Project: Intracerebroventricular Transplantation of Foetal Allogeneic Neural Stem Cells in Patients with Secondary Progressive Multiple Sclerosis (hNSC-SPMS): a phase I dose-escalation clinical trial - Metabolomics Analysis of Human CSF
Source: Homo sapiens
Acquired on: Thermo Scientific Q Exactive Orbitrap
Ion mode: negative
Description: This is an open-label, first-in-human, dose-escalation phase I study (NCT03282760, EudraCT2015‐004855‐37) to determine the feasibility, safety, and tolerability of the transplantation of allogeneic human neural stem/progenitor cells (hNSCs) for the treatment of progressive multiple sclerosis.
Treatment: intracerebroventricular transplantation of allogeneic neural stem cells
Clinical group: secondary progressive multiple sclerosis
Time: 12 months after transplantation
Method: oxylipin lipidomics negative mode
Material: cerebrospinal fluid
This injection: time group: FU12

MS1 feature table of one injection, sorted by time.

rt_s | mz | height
210 | 239.1602 | 2.2e4
210 | 187.1333 | 9.0e4
210 | 128.0341 | 5.2e4
210 | 132.9222 | 3.1e4
210 | 111.0074 | 3.0e4
210 | 137.0232 | 2.8e4
210 | 190.9277 | 2.6e4
210 | 183.1381 | 2.6e4
210 | 309.0316 | 2.4e4
210 | 110.0598 | 2.2e4
210 | 253.2168 | 2.1e4
210 | 249.9781 | 1.8e5
210 | 270.2075 | 1.5e5
210 | 572.1122 | 3.6e4
210 | 273.0981 | 2.9e4
210 | 119.0602 | 2.5e4
210 | 154.9952 | 2.5e4
210 | 211.0458 | 2.2e4
211 | 235.9258 | 4.9e4
211 | 145.9297 | 3.9e4
211 | 148.0506 | 3.3e4
211 | 206.9723 | 2.9e4
211 | 285.0825 | 2.7e4
211 | 255.1347 | 2.1e4
211 | 222.6795 | 2.3e5
211 | 182.0816 | 3.4e4
211 | 152.9775 | 3.4e4
211 | 103.9189 | 3.1e4
211 | 110.0234 | 2.1e4
211 | 201.0762 | 2.5e4
212 | 248.9598 | 5.3e4
212 | 279.9081 | 4.2e4
212 | 178.9769 | 7.0e4
212 | 179.0817 | 3.2e4
212 | 226.9970 | 2.1e4
212 | 146.9376 | 3.5e4
212 | 136.8934 | 3.3e4
212 | 127.0387 | 3.3e4
212 | 207.1134 | 2.3e4
212 | 194.0815 | 2.2e4
213 | 303.9887 | 1.2e5
213 | 329.1970 | 4.1e4
213 | 573.1090 | 3.3e4
213 | 124.0392 | 2.5e4
213 | 160.9977 | 2.5e4
213 | 209.1176 | 2.4e4
213 | 431.1233 | 2.1e4
213 | 227.1284 | 4.5e4
213 | 235.9439 | 4.4e4
213 | 376.0244 | 3.1e4
213 | 204.9400 | 2.6e4
213 | 158.0813 | 2.2e4
213 | 285.9424 | 2.3e4
214 | 289.9369 | 1.4e5
214 | 515.1216 | 1.2e5
214 | 149.9358 | 5.8e4
214 | 505.0932 | 3.4e4
214 | 239.9031 | 2.7e4
214 | 267.9289 | 2.4e4
214 | 459.2029 | 7.5e4
214 | 583.1104 | 2.9e4
214 | 207.9310 | 2.8e4
214 | 309.1707 | 2.5e4
214 | 339.9192 | 2.5e4
214 | 129.0181 | 2.1e4
215 | 117.0544 | 2.2e5
215 | 211.1333 | 5.5e4
215 | 191.1073 | 4.2e4
215 | 208.9759 | 3.0e4
215 | 151.0866 | 2.5e4
215 | 164.8945 | 4.4e4
215 | 292.9952 | 3.4e4
215 | 361.0635 | 4.7e4
215 | 405.0899 | 3.2e4
216 | 223.3759 | 2.2e5
216 | 351.0345 | 2.1e5
216 | 222.6835 | 1.3e5
216 | 315.0580 | 1.2e5
216 | 239.4455 | 1.1e5
216 | 243.0178 | 2.7e4
216 | 225.3596 | 2.3e4
216 | 225.3775 | 2.3e4
216 | 229.1801 | 3.9e4
216 | 316.0573 | 2.2e4
216 | 193.9259 | 4.4e4
216 | 623.3050 | 2.6e4
216 | 223.1227 | 2.5e4
217 | 221.0817 | 2.3e5
217 | 601.3233 | 1.6e5
217 | 118.9256 | 5.6e4
217 | 289.0692 | 3.0e4
217 | 431.2648 | 2.8e4
217 | 267.1605 | 2.6e4
217 | 236.9119 | 2.6e4
217 | 238.6772 | 6.5e4
217 | 325.2497 | 5.4e4
217 | 222.9364 | 2.5e4
218 | 445.2962 | 1.8e5
218 | 419.0510 | 4.3e4
218 | 513.2836 | 2.6e4
218 | 117.0544 | 2.0e5
218 | 239.4432 | 5.3e4
218 | 249.1533 | 3.7e4
218 | 427.0322 | 3.6e4
219 | 223.1201 | 2.3e4
219 | 150.0081 | 1.8e5
219 | 187.0969 | 1.1e5
219 | 151.0053 | 1.0e5
219 | 286.0644 | 7.1e4
219 | 287.0620 | 6.2e4
219 | 167.0193 | 1.6e5
219 | 209.0667 | 1.1e5
219 | 241.1808 | 6.4e4
219 | 146.9223 | 6.1e4
219 | 225.1127 | 5.7e4
219 | 150.9878 | 4.9e4
219 | 201.1128 | 4.0e4
219 | 251.1288 | 3.4e4
220 | 195.1384 | 2.5e5
220 | 239.1285 | 1.6e5
220 | 307.1169 | 3.2e4
220 | 269.1313 | 4.4e4
220 | 311.0629 | 3.7e4
221 | 329.1970 | 2.7e4
221 | 161.9612 | 2.3e4
221 | 170.0814 | 2.1e4
221 | 451.0226 | 3.6e4
222 | 343.2126 | 4.3e4
223 | 501.2046 | 5.5e4
223 | 118.9256 | 4.4e4
223 | 346.1775 | 2.8e4
223 | 297.1168 | 2.1e4
223 | 315.1371 | 7.4e4
223 | 222.6839 | 4.7e4
223 | 329.2336 | 2.3e5
223 | 551.1478 | 4.9e4
223 | 453.1417 | 4.3e4
223 | 626.1077 | 3.6e4
223 | 242.1758 | 3.3e4
223 | 397.2212 | 2.2e4
223 | 327.1638 | 2.1e4
224 | 301.0232 | 3.0e5
224 | 283.1106 | 2.4e5
224 | 558.1195 | 1.4e5
224 | 241.0024 | 1.3e5
224 | 503.2289 | 1.1e5
224 | 345.2284 | 1.0e5
224 | 227.1650 | 9.9e4
224 | 301.0059 | 8.2e4
224 | 421.0845 | 8.1e4
224 | 323.2206 | 5.7e4
224 | 279.1278 | 3.3e4
224 | 669.4382 | 2.9e4
224 | 160.9727 | 2.8e4
224 | 658.1349 | 2.6e4
224 | 155.0703 | 2.6e4
224 | 367.0294 | 2.7e5
224 | 357.0141 | 2.5e5
224 | 282.9950 | 1.3e5
224 | 376.0243 | 7.5e4
224 | 259.0131 | 7.4e4
224 | 243.0179 | 5.5e4
224 | 573.3648 | 5.0e4
224 | 284.9744 | 4.1e4
224 | 361.0636 | 3.5e4
224 | 316.0574 | 3.4e4
224 | 554.1250 | 3.0e4
224 | 281.1433 | 2.9e4
224 | 458.1734 | 2.8e4
224 | 241.2169 | 2.5e4
224 | 517.2445 | 2.4e4
224 | 243.1239 | 2.4e4
224 | 411.0013 | 2.3e4
224 | 197.0814 | 2.2e4
224 | 315.0581 | 1.4e5
224 | 221.1544 | 1.2e5
224 | 351.0346 | 1.0e5
224 | 222.6794 | 8.0e4
224 | 405.0894 | 4.8e4
224 | 208.9758 | 3.7e4
224 | 311.0631 | 2.8e4
225 | 236.1052 | 1.9e5
225 | 361.1635 | 8.1e4
225 | 309.0836 | 4.3e4
225 | 269.1220 | 3.2e4
225 | 220.1466 | 3.2e4
225 | 401.1820 | 2.5e4
225 | 413.1552 | 2.3e4
225 | 221.1182 | 2.3e4
225 | 209.1541 | 2.8e4
225 | 431.2287 | 2.7e4
225 | 116.9196 | 4.5e4
225 | 695.3003 | 3.4e4
225 | 255.1603 | 3.1e4
226 | 705.3289 | 2.8e5
226 | 237.0438 | 6.9e4
226 | 253.0752 | 4.9e4
226 | 464.2372 | 4.1e4
226 | 331.2494 | 3.3e4
226 | 309.1706 | 2.9e4
